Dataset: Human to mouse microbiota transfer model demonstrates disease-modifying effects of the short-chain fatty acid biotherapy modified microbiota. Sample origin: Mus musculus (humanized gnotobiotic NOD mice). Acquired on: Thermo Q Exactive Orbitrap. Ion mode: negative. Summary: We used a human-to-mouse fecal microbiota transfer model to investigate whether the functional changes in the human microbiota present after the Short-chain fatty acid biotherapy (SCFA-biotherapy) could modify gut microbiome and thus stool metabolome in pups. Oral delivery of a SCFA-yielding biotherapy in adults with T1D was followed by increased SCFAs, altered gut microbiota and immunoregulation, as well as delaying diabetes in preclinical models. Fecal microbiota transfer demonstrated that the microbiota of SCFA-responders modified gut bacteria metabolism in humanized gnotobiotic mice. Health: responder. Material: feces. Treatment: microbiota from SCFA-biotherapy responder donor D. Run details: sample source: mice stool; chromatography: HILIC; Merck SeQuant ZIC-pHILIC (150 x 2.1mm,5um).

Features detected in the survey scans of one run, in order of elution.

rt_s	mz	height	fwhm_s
900	156.0300	3.4e5	19
900	218.0388	3.4e5	12
900	464.2145	3.0e5	17
900	331.1496	2.6e5	23
900	95.0136	2.5e5	21
901	173.0928	6.7e5	16
901	219.0508	5.1e5	42
901	144.0776	4.6e5	15
901	171.0408	2.5e5	16
902	188.1037	1.0e6	16
902	346.1267	8.7e5	17
902	229.0350	8.6e5	27
902	167.0434	8.1e5	14
902	127.0512	5.6e5	16
902	188.0676	5.5e5	16
902	391.1714	4.8e5	19
902	174.0281	4.3e5	9
902	94.0294	2.6e5	8
902	207.0508	8.0e5	29
902	213.0403	4.5e5	37
902	174.0659	3.6e5	17
902	256.2359	2.6e5	31
903	124.0400	2.0e6	22
903	223.0280	1.7e6	22
903	456.2498	6.7e5	48
903	87.0084	5.8e5	20
903	451.1928	5.1e5	58
903	293.1231	5.0e5	9
903	283.1049	4.2e5	29
904	199.0246	1.0e6	23
904	152.0724	9.5e5	14
904	196.0614	7.0e5	22
904	359.0618	4.4e5	24
904	344.1108	4.3e5	21
904	442.1195	3.6e5	11
904	270.0733	2.9e5	16
904	273.0732	2.7e5	27
904	237.1242	2.6e5	12
905	101.0242	2.5e6	50
905	143.0348	2.0e6	26
905	359.1195	1.3e6	13
905	141.0166	9.0e5	18
905	149.0453	7.6e5	20
905	381.1013	2.9e5	16
905	85.0293	2.8e5	58
905	209.0121	2.6e5	14
906	119.0348	2.2e6	47
906	325.1260	6.9e5	10
906	403.1466	4.8e5	16
906	314.0869	3.4e5	18
907	357.1416	4.4e5	20
907	125.0242	4.1e5	62
907	277.1042	3.3e5	20
908	160.0613	2.3e6	20
908	153.0168	4.4e5	21
908	162.0408	3.5e5	16
909	175.0247	8.9e5	48
909	312.0937	6.8e5	16
909	373.1601	6.3e5	19
909	378.1034	5.8e5	20
909	379.1716	3.1e5	27
909	313.1513	2.7e5	16
909	350.0500	2.6e5	16
910	319.1335	6.9e5	15
910	401.1294	2.7e5	18
911	164.0645	2.9e5	16
911	132.0132	2.7e5	22
912	247.0934	1.8e6	18
912	90.9712	1.2e6	132
912	245.0662	7.4e5	21
912	401.1555	6.8e5	18
912	332.1459	5.5e5	25
912	261.0723	4.4e5	17
912	405.1143	3.4e5	20
912	356.1203	3.1e5	36
912	132.0404	3.1e5	15
913	171.0062	1.7e6	15
913	171.0297	4.8e5	24
913	218.0300	4.3e5	14
913	334.0757	2.6e5	16
913	308.0791	2.6e5	23
913	253.1192	2.6e6	14
913	265.0563	1.7e6	16
913	284.0443	8.3e5	30
913	316.1148	6.9e5	59
913	242.1872	4.9e5	22
913	286.0778	3.4e5	56
913	229.0117	3.4e5	14
913	221.0302	3.3e5	11
913	474.1458	3.2e5	10
914	115.0035	1.4e6	18
914	300.1394	1.4e6	16
914	114.0195	6.7e5	24
914	374.1680	5.8e5	19
914	189.0404	4.9e5	26
914	115.0399	4.2e5	29
914	321.1161	3.6e5	18
914	255.0724	3.6e5	19
914	382.1354	3.4e5	36
914	479.1983	3.4e5	20
914	310.0687	3.3e5	16
914	287.0508	3.0e5	13
914	352.9969	3.0e5	15
915	142.0508	1.2e6	32
915	187.9875	5.9e5	14
915	318.0819	3.7e5	21
915	374.1322	3.5e5	17
916	193.0174	1.3e6	20
916	329.0664	4.8e5	16
916	132.0480	4.0e5	7
916	216.0125	2.8e5	16
916	338.0884	2.8e5	15
916	360.0929	2.5e5	17
916	172.0099	2.5e5	16
916	239.0663	2.5e5	30
917	169.9859	1.7e6	15
917	229.0463	8.2e5	20
917	157.0141	4.4e5	21
917	190.0719	4.3e5	16
917	515.1715	3.6e5	16
917	209.9785	2.9e5	11
918	159.0297	1.4e6	25
918	448.1564	5.6e5	17
918	266.0773	4.8e5	15
918	190.0507	3.7e5	27
918	275.0766	2.6e5	20
919	305.1352	2.7e6	21
919	282.0646	5.1e5	16
919	437.1407	3.5e5	17
919	289.0556	2.9e5	46
920	251.0229	1.1e6	21
920	334.0332	5.0e5	14
921	246.0439	2.0e6	20
922	194.0317	4.4e5	20
922	306.1385	3.8e5	19
922	408.0956	3.5e5	16
922	523.1667	2.6e5	16
923	230.0303	2.2e6	14
923	198.0406	1.1e6	17
923	336.0936	9.5e5	21
923	323.0279	4.0e5	14
923	244.0585	3.8e5	31
923	430.1574	3.3e5	18
923	187.0246	3.1e5	26
923	258.1092	2.6e5	15
923	413.1301	2.6e5	24
923	259.0457	7.5e5	19
923	131.0460	6.5e5	13
923	200.0675	5.7e5	14
923	126.0195	3.6e5	15
924	102.0559	1.1e6	15
924	202.0354	7.0e5	18
924	137.0536	6.5e5	15
924	486.5915	2.9e5	21
925	90.9712	1.2e6	6
925	343.9944	1.1e6	50
925	293.0995	7.0e5	16
926	317.1099	1.3e6	17
926	166.0144	5.7e5	17
926	476.1519	4.9e5	21
926	407.1665	3.3e5	19
926	126.0031	2.6e5	14
927	243.0507	1.0e6	19
927	486.0907	4.5e5	22
927	492.2688	3.2e5	58
927	973.1871	3.0e5	14
927	347.1215	2.5e5	34
928	274.1044	1.5e6	19
928	301.0787	4.3e5	57
928	308.1615	3.1e5	18
928	117.0040	3.1e5	7
928	225.0991	2.7e5	15
929	357.1047	6.8e5	24
929	242.0780	4.9e5	25
929	146.0821	4.8e5	15
929	236.0308	2.7e5	15
930	260.0886	2.4e6	23
930	258.0383	1.4e6	16
930	491.2658	9.1e5	76
930	165.0555	7.7e5	24
930	289.1404	4.3e5	30
930	317.0538	4.0e5	14
930	182.0458	3.6e5	23
930	307.1514	2.8e5	17
930	331.1624	2.5e5	30
931	206.9967	9.3e5	19
931	117.0104	6.1e5	5
931	337.0933	6.0e5	26
931	356.0983	5.2e5	15
932	189.0515	8.4e5	19
932	252.0542	7.5e5	30
932	252.0040	3.1e5	13
932	330.1292	2.9e5	18
932	215.1036	2.9e5	15
933	300.0840	1.5e6	27
933	402.1035	1.4e6	18
933	274.0561	6.6e5	17
933	264.0512	3.3e5	21
933	278.0879	2.9e5	21
933	385.0437	2.6e5	28
933	253.0566	7.6e5	40
933	366.0496	5.5e5	26
933	159.0536	3.7e5	16
933	357.0693	2.6e5	12
934	281.1253	1.1e6	14
934	236.0772	8.5e5	22
934	117.0117	7.4e5	16
934	250.0931	5.2e5	16
934	203.1036	4.8e5	17
934	208.0284	3.3e5	20
934	275.1247	3.0e5	21
935	99.0086	7.4e5	11
936	210.0076	3.0e5	14
936	374.1561	2.7e5	15
937	270.1206	8.3e5	17
937	273.1450	5.5e5	29
937	173.0929	4.3e5	16
937	365.1561	3.8e5	20
937	178.0719	3.4e5	23
937	373.0922	3.0e5	17
937	361.1240	2.6e5	20
938	182.0127	1.8e6	15
938	171.0409	8.8e5	15
938	117.0304	6.1e5	16
938	117.0354	5.6e5	6
938	279.1072	3.8e5	14
939	285.1203	1.4e6	18
939	272.0771	6.0e5	28
940	195.0409	1.8e6	16
940	207.0157	8.6e5	15
940	148.0613	5.0e5	16
940	471.0847	4.9e5	18
940	103.0399	3.0e5	28
940	450.1994	2.7e5	17
940	260.0232	2.6e5	16
941	203.0671	1.5e6	16
941	90.9712	1.4e6	13
941	99.0086	1.2e6	10
941	470.1478	7.7e5	22
941	139.0011	5.2e5	18
942	495.1693	6.8e5	24
942	317.1471	6.0e5	15
942	229.0828	3.3e5	16
943	154.9750	1.1e6	17
943	117.0260	1.0e6	11
943	167.0347	9.6e5	17
943	295.0824	6.2e5	18
943	222.0772	5.9e5	15
943	443.1775	4.9e5	29
943	461.1885	2.9e5	66
944	294.0829	2.4e6	16
944	346.0553	1.1e6	14
944	251.0558	7.6e5	16
944	432.1739	1.6e6	41
944	117.0278	8.8e5	19
944	223.0452	3.0e5	33
945	181.0505	6.2e5	16
945	210.0517	6.1e5	14
945	322.1141	4.8e5	20
945	389.1258	2.9e5	19
945	162.0770	2.8e5	16
945	147.0419	2.7e5	15
946	154.0509	7.9e5	17
946	313.1400	7.1e5	28
947	271.0458	2.0e6	15
947	223.0280	1.7e6	16
947	468.1501	1.6e6	25
947	305.0876	1.1e6	18
947	343.0888	4.7e5	16
947	277.0692	3.2e5	16
948	241.0927	2.3e6	15
948	111.0086	1.6e6	14
948	134.0470	5.3e5	20
948	194.9904	3.9e5	13
948	266.0884	3.4e5	17
949	163.0399	9.3e5	15
949	369.1659	5.0e5	16
949	488.3083	4.6e5	182
949	232.0457	3.9e5	16
949	204.9810	3.4e5	56
949	322.0775	3.2e5	23
950	210.9916	1.7e6	15
950	210.9649	8.8e5	14
950	154.9984	8.7e5	13
950	365.0986	3.4e5	16
951	233.0776	1.5e6	33
951	212.0441	1.0e6	14
951	196.0703	4.8e5	15
952	230.0667	5.7e5	19
952	342.1119	2.6e5	78
953	296.0885	8.5e5	26
953	122.0246	5.1e5	21
953	337.1253	2.5e5	17
954	286.0688	1.9e6	14
954	244.1413	4.2e5	28
954	374.1315	3.5e5	28
954	274.0445	2.7e5	13
955	315.1311	1.1e6	18
955	166.0144	1.0e6	17
955	321.1307	5.2e5	29
955	301.1032	1.0e6	26
955	537.2169	2.9e5	12
956	271.1044	1.7e6	19
956	108.0423	3.5e5	14
958	218.0126	1.2e6	16
959	181.0141	6.9e5	18
959	241.0023	4.3e5	29
960	228.0624	4.9e5	20
960	293.1354	4.7e5	17
960	255.0720	2.7e5	20
961	299.1360	1.7e6	19
961	160.0250	7.2e5	17
961	339.1083	5.9e5	14
961	171.0298	2.6e5	19
962	282.0647	5.2e5	19
963	264.1483	3.2e5	21
963	231.1348	2.8e5	18
963	195.0298	2.6e5	16
964	216.1352	1.7e6	18
964	246.0729	7.6e5	18
964	246.1458	3.7e5	18
965	305.0810	1.0e6	15
965	265.0564	6.2e5	14
966	379.0641	3.0e5	38
967	281.1254	5.0e5	17
967	317.1467	2.8e5	18
967	305.1353	2.8e5	19
967	424.1355	2.6e5	17
968	303.0945	4.9e5	15
968	293.0451	4.1e5	15
969	232.0284	2.3e6	17
969	291.0721	1.3e6	17
969	268.0858	8.2e5	17
969	321.0873	6.0e5	18
969	316.0785	2.8e5	11
970	349.1613	9.2e5	34
970	297.0612	7.1e5	16
970	489.3024	6.5e5	183
970	273.0614	6.0e5	17
970	116.0174	5.5e5	15
970	255.0508	4.0e5	18
970	128.0175	3.9e5	18
970	289.1398	3.9e5	19
970	219.0620	3.7e5	18
970	240.0512	3.6e5	16
970	301.1168	2.6e5	10
971	286.0603	7.6e5	17
971	140.0117	4.6e5	19
971	419.1398	3.2e5	13
971	259.1296	2.9e5	12
972	286.0785	2.9e5	41
972	259.0234	2.9e5	22
974	259.0456	7.4e5	24
974	333.0589	5.1e5	14
974	333.1494	3.3e5	19
975	132.0665	2.6e6	13
975	227.0229	4.5e5	19
975	204.9130	4.4e5	135
976	90.9711	1.2e6	4
976	403.2197	3.0e5	15
977	167.9971	1.6e6	13
977	359.0614	3.6e5	16
977	205.9529	3.3e5	11
977	307.1144	2.6e5	13
978	332.1461	2.3e6	19
978	182.9699	8.9e5	15
979	90.9712	1.2e6	10
979	343.0893	8.5e5	16
979	286.0027	2.8e5	18
980	370.1016	3.4e5	17
980	398.1312	3.3e5	17
980	306.0825	3.2e5	29
980	118.9636	2.6e5	49
982	102.9962	4.6e5	10
982	247.0304	3.4e5	14
983	138.9413	1.4e6	97
983	230.0304	5.5e5	16
984	300.0125	5.6e5	17
984	293.0993	3.4e5	23
984	232.1301	3.4e5	13
984	324.1488	3.3e5	27
984	345.0935	2.9e5	24
985	433.1808	6.8e5	31
985	437.1412	4.6e5	19
985	140.9595	3.0e5	14
986	381.2139	7.8e5	17
986	291.1196	2.5e5	28
987	178.0719	2.1e6	16
987	315.1309	8.3e5	19
987	325.0922	6.0e5	16
987	103.0173	4.4e5	5
987	130.5246	4.0e5	12
987	301.1032	2.7e5	15
988	102.9925	6.5e5	10
988	216.0277	2.9e5	14
989	161.9523	5.5e5	57
989	102.9979	3.7e5	11
989	189.0039	2.6e5	14
990	260.0343	1.2e6	16
990	298.0807	1.0e6	15
